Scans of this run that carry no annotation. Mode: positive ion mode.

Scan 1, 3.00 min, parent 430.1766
(99.0444) 272, (115.0423) 601, (123.1186) 247, (159.0646) 740, (163.8573) 278, (193.0751) 133, (197.1137) 247, (200.1003) 202, (209.0426) 177, (216.1222) 999, (217.1278) 285, (242.1398) 253, (245.0936) 209, (291.3215) 259, (303.1122) 240, (341.2320) 341, (354.9799) 127, (367.0142) 183, (383.1460) 354, (416.2598) 234, (418.9274) 228, (428.1913) 57.

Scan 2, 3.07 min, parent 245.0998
(103.1276) 415, (125.1144) 466, (135.0834) 364, (155.1104) 457, (169.0614) 466, (170.0513) 474, (171.1022) 999, (171.1221) 449, (172.1114) 390, (178.1562) 390, (181.1274) 390, (185.0830) 415, (186.0290) 440, (197.0188) 415, (198.1349) 525, (209.1521) 381, (213.0727) 406, (214.0876) 373, (219.0190) 440, (227.1272) 576, (229.0139) 432, (235.1008) 440.

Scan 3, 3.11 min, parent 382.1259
(123.0839) 534, (131.0892) 684, (133.0857) 643, (157.1269) 493, (207.0164) 575, (234.1346) 479, (235.0917) 630, (248.1439) 999, (252.1314) 835, (257.0624) 561, (257.0944) 507, (267.0775) 630, (290.1342) 493, (305.0280) 465, (310.0953) 507, (311.0912) 520, (337.0765) 534, (351.1289) 520, (371.1779) 588, (371.6956) 698, (380.1825) 657, (380.2125) 657.

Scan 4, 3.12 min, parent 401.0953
(107.0481) 396, (132.0935) 429, (167.0778) 438, (204.7835) 405, (247.0988) 380, (249.0914) 628, (272.1518) 396, (288.1039) 396, (291.1043) 396, (292.1034) 644, (293.0769) 380, (299.1447) 388, (308.1080) 438, (310.0882) 603, (319.0989) 413, (331.1185) 413, (353.1154) 396, (359.0749) 396, (359.1465) 421, (367.1250) 413, (383.1497) 999, (393.1948) 504.

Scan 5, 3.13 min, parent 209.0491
(80.9418) 606, (93.0715) 688, (103.0578) 835, (105.0339) 606, (117.0381) 787, (120.0256) 688, (125.0610) 671, (131.0869) 557, (142.9805) 639, (151.0505) 770, (152.0500) 671, (159.9833) 705, (165.0901) 934, (167.0364) 819, (167.0699) 721, (174.9911) 671, (175.1017) 606, (177.0592) 999, (185.9910) 835, (189.2126) 770, (191.0732) 721, (204.2143) 721.

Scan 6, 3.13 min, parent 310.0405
(117.0596) 683, (135.0835) 736, (149.1028) 876, (199.0828) 789, (211.0847) 526, (211.1194) 666, (213.0378) 981, (215.0729) 946, (222.0391) 578, (226.1440) 491, (245.0759) 736, (254.1006) 298, (254.1608) 789, (271.1188) 473, (277.0322) 508, (281.1111) 771, (292.1102) 508, (292.8862) 491, (294.1305) 666, (304.7986) 999, (308.1569) 964.

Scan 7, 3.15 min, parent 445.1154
(187.2142) 584, (209.0513) 811, (214.0148) 773, (227.0605) 830, (228.0662) 679, (229.0650) 792, (275.0946) 679, (277.1216) 641, (287.0577) 603, (301.2133) 716, (303.0916) 999, (311.0595) 792, (314.2227) 962, (324.9840) 660, (355.0475) 697, (375.1024) 735, (411.2326) 660, (412.1815) 754, (423.1252) 811, (435.0917) 641, (442.1977) 641, (442.2892) 603.

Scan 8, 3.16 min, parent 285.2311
(85.8992) 631, (131.0117) 649, (144.9622) 789, (145.1228) 351, (163.0433) 789, (163.1526) 841, (187.0100) 596, (187.1734) 894, (200.0019) 824, (210.0739) 701, (211.0933) 561, (223.0394) 789, (225.0201) 841, (242.0377) 736, (243.0313) 999, (243.2312) 789, (245.0653) 631, (247.2386) 526, (249.1070) 456, (263.0794) 543, (265.1816) 666, (283.1557) 718.

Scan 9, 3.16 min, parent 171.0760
(83.1061) 37, (97.1072) 174, (107.0892) 223, (108.0034) 211, (124.9696) 285, (125.0976) 999, (126.1045) 199, (131.0162) 248, (135.0903) 223, (153.0958) 267, (154.0366) 316, (155.1351) 93, (156.1007) 323, (158.1161) 267, (169.0510) 360, (169.0975) 217.

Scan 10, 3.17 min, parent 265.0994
(111.0228) 445, (115.0587) 944, (117.0716) 372, (130.0840) 436, (145.0638) 636, (146.1145) 509, (147.0444) 472, (149.1828) 509, (173.0601) 999, (174.0656) 399, (190.0592) 500, (195.1350) 463, (197.1165) 472, (209.1169) 835, (217.0882) 417, (225.0648) 390, (231.1599) 381, (244.9441) 463, (249.1477) 381, (249.2263) 427, (263.0858) 381, (263.1245) 654.

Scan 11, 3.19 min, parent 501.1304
(92.0281) 656, (127.0089) 477, (131.0549) 775, (137.0587) 626, (156.0784) 522, (171.0595) 551, (197.0467) 686, (283.1700) 432, (306.1375) 671, (341.1365) 701, (384.1362) 566, (395.1186) 447, (406.3281) 611, (418.1784) 805, (441.1688) 417, (454.2339) 626, (490.7702) 492, (498.1466) 477, (498.2888) 671, (499.1617) 999, (499.2400) 462, (499.2731) 536.

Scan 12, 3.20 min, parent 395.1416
(122.1297) 672, (167.0312) 690, (177.1192) 981, (179.1030) 527, (213.0951) 745, (229.1312) 799, (233.1094) 872, (255.0911) 854, (266.0734) 999, (273.0783) 545, (279.1060) 472, (291.9366) 781, (304.1456) 581, (332.0641) 909, (339.0923) 599, (345.1324) 836, (357.1128) 563, (376.0935) 509, (377.1826) 927, (379.2143) 636, (393.0605) 726, (393.1802) 799.

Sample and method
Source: Homo sapiens
Mass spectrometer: maXis
Study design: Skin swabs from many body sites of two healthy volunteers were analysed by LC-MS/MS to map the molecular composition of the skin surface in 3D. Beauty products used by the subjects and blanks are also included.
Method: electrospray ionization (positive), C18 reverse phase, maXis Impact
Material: skin swab
Extract: ethanol-water (1:1)
Clinical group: healthy
Title: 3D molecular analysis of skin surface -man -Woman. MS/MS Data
